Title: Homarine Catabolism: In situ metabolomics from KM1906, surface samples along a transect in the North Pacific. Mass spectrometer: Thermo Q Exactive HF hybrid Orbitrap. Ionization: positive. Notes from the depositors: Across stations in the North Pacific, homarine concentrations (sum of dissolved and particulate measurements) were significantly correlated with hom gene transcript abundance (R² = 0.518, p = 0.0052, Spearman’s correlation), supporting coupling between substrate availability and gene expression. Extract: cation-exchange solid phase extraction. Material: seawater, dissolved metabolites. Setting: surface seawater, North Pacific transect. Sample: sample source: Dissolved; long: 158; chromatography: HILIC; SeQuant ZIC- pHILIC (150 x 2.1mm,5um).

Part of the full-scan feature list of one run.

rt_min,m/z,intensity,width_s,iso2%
14.43,829.943,1.7e4,12,-
14.45,164.971,1.7e4,18,-
14.47,157.122,1.8e4,61,-
14.47,81.070,1.7e4,4,-
14.48,717.908,4.2e4,18,-
14.48,330.954,2.4e4,21,-
14.50,372.926,6.3e4,21,-
14.50,235.950,6.1e4,22,-
14.50,139.988,3.0e4,67,-
14.50,722.864,2.5e4,20,-
14.50,161.059,1.9e4,21,-
14.51,607.870,4.2e4,5,-
14.51,241.003,1.6e4,98,-
14.53,377.882,4.5e4,6,-
14.53,492.876,3.3e4,7,-
14.53,335.910,1.7e4,16,-
14.53,455.860,1.7e4,4,-
14.53,174.113,1.6e4,28,-
14.53,497.832,1.6e4,8,-
14.55,285.964,5.8e4,9,-
14.55,278.862,4.4e4,8,-
14.55,218.975,4.2e4,34,-
14.55,338.924,3.3e4,8,-
14.55,333.969,2.6e4,24,-
14.55,412.892,2.1e4,9,-
14.55,417.847,1.9e4,5,-
14.55,259.929,1.8e4,22,-
14.55,502.787,1.7e4,7,-
14.55,402.867,1.7e4,26,-
14.55,380.885,1.6e4,24,-
14.55,216.160,1.5e4,75,-
14.56,144.934,2.8e4,9,-
14.56,124.051,1.9e4,28,-
14.56,297.897,1.9e4,9,-
14.56,618.804,1.8e4,5,-
14.58,284.870,6.0e4,8,-
14.58,264.884,2.9e4,9,-
14.58,520.355,2.5e4,10,-
14.58,306.852,2.3e4,5,-
14.58,319.880,1.8e4,8,-
14.58,404.819,1.6e4,5,-
14.58,108.045,1.6e4,44,-
14.59,96.056,4.6e4,17,-
14.59,240.956,4.4e4,12,-
14.59,123.055,3.1e4,10,-
14.59,373.950,3.0e4,15,-
14.59,159.022,2.2e4,11,-
14.59,224.979,2.1e4,10,-
14.59,70.041,2.0e4,11,-
14.59,227.201,1.6e4,9,-
14.61,204.913,6.1e4,9,-
14.61,498.855,5.7e4,10,-
14.61,300.928,4.3e4,12,-
14.61,239.923,3.6e4,9,-
14.61,85.051,3.3e4,25,-
14.61,180.894,2.9e4,13,-
14.61,342.900,2.9e4,13,-
14.61,166.050,2.1e4,97,-
14.61,214.984,2.0e4,50,-
14.61,238.888,1.8e4,7,-
14.61,175.054,1.7e4,63,-
14.61,188.948,1.5e4,4,-
14.62,378.906,5.4e4,14,-
14.62,178.986,3.0e4,50,-
14.62,576.832,2.6e4,7,-
14.62,338.885,2.0e4,24,-
14.62,384.403,1.7e4,10,-
14.64,420.878,4.2e4,13,-
14.64,107.061,2.1e4,23,-
14.64,121.101,2.0e4,61,-
14.64,314.147,1.8e4,53,-
14.64,133.134,1.7e4,18,-
14.64,106.066,1.7e4,16,-
14.64,151.097,1.7e4,37,-
14.64,127.087,1.7e4,35,-
14.64,209.154,1.7e4,16,-
14.64,197.154,1.6e4,9,-
14.64,123.081,1.6e4,12,-
14.66,313.996,3.2e4,49,-
14.66,456.883,2.9e4,35,-
14.66,230.175,1.6e4,43,-
14.66,213.077,1.5e4,24,-
14.67,335.978,2.7e4,22,-
14.67,105.070,1.9e4,73,-
14.67,261.121,1.8e4,44,-
14.69,261.143,1.8e4,56,-
14.69,140.143,1.6e4,16,-
14.70,77.039,3.7e4,41,-
14.70,186.953,2.6e4,37,-
14.70,208.935,2.4e4,41,-
14.70,207.018,2.3e4,67,-
14.70,442.860,1.8e4,14,-
14.70,136.076,1.7e4,32,-
14.70,369.135,1.7e4,48,-
14.72,105.043,3.1e4,70,-
14.72,82.053,1.9e4,134,-
14.77,89.108,5.7e4,103,-
14.77,478.865,5.4e4,95,-
14.77,202.144,2.2e4,34,-
14.77,124.041,1.6e4,39,-
14.77,210.196,1.6e4,50,-
14.77,268.249,1.6e4,36,-
14.78,354.051,2.0e4,38,-
14.78,357.098,1.8e4,37,-
14.78,383.876,1.7e4,97,-
14.78,81.070,1.5e4,17,-
14.80,300.885,3.4e4,41,-
14.80,208.127,1.9e4,89,-
14.80,153.127,1.6e4,47,-
14.81,356.880,3.7e4,37,-
14.81,156.991,2.2e4,83,-
14.81,164.971,1.9e4,32,-
14.81,212.212,1.8e4,7,-
14.81,242.907,1.7e4,18,-
14.81,162.984,1.6e4,23,-
14.81,136.112,1.5e4,101,-
14.83,234.918,4.7e4,40,-
14.83,101.071,4.4e4,73,-
14.83,275.928,1.6e4,41,-
14.84,294.952,5.7e4,68,-
14.84,174.113,1.7e4,7,-
14.84,416.862,1.6e4,57,-
14.86,188.128,1.7e4,101,-
14.86,71.050,1.6e4,59,-
14.86,150.091,1.6e4,49,-
14.88,193.002,2.4e4,63,-
14.88,186.944,1.7e4,104,-
14.88,268.893,1.6e4,43,-
14.88,135.117,1.5e4,10,-
14.89,107.967,1.7e4,29,-
14.89,228.105,1.5e4,17,-
14.91,338.870,2.1e4,41,-
14.91,72.045,1.7e4,69,-
14.91,441.904,1.5e4,6,-
14.92,84.045,1.6e4,7,-
14.94,421.874,2.0e4,28,-
14.94,124.050,1.6e4,6,-
14.94,88.022,1.6e4,19,-
14.94,182.027,1.5e4,10,-
14.94,200.201,1.4e4,8,-
14.95,384.403,1.8e4,49,-
14.95,202.933,1.8e4,6,-
14.95,315.920,1.7e4,33,-
14.95,124.097,1.6e4,58,-
14.97,200.968,2.1e4,32,-
14.97,279.903,1.6e4,45,-
14.97,315.301,1.5e4,7,-
14.97,451.928,1.5e4,31,-
14.98,477.869,1.7e4,38,-
15.03,436.342,1.5e4,8,-
15.05,157.122,1.8e4,79,-
15.06,475.893,3.3e4,165,-
15.06,104.107,1.9e4,38,-
15.06,227.285,1.8e4,33,-
15.06,124.041,1.6e4,5,-
15.06,277.098,1.5e4,45,-
15.06,116.082,1.5e4,21,-
15.08,162.907,2.3e4,23,-
15.09,682.798,1.4e4,7,-
15.11,460.854,1.5e4,52,-
15.13,129.091,2.1e4,27,-
15.13,482.836,2.0e4,43,-
15.19,77.039,3.6e4,28,-
15.19,398.913,3.1e4,88,-
15.19,195.088,1.7e4,48,-
15.19,158.118,1.6e4,8,-
15.22,354.051,1.5e4,50,-
15.24,674.855,1.8e4,9,-
15.27,552.871,3.4e4,58,-
15.31,60.058,3.6e4,10,-
15.36,105.070,1.7e4,31,-
15.39,209.154,1.5e4,26,-
15.41,151.097,1.5e4,10,-
15.41,130.061,1.5e4,44,-
15.42,522.872,3.2e4,107,-
15.42,660.816,1.5e4,50,-
15.44,120.056,5.1e4,15,-
15.44,137.057,4.5e4,11,-
15.44,107.061,4.0e4,6,-
15.44,124.051,2.3e4,178,-
15.44,106.066,2.2e4,18,-
15.44,135.067,1.7e4,15,-
15.44,412.890,1.4e4,6,-
15.46,85.051,5.3e4,14,-
15.46,96.056,4.8e4,14,-
15.46,123.055,3.3e4,17,-
15.46,97.051,2.3e4,11,-
15.46,86.097,2.0e4,27,-
15.46,70.041,1.8e4,13,-
15.46,213.077,1.7e4,14,-
15.46,108.045,1.5e4,16,-
15.47,656.845,2.2e4,38,-
15.47,272.143,1.7e4,20,-
15.47,84.081,1.6e4,18,-
15.49,124.041,1.8e4,20,-
15.50,93.070,2.0e4,43,-
15.50,139.075,1.8e4,63,-
15.50,233.122,1.8e4,14,-
15.52,678.827,2.0e4,53,-
15.52,170.154,2.0e4,102,-
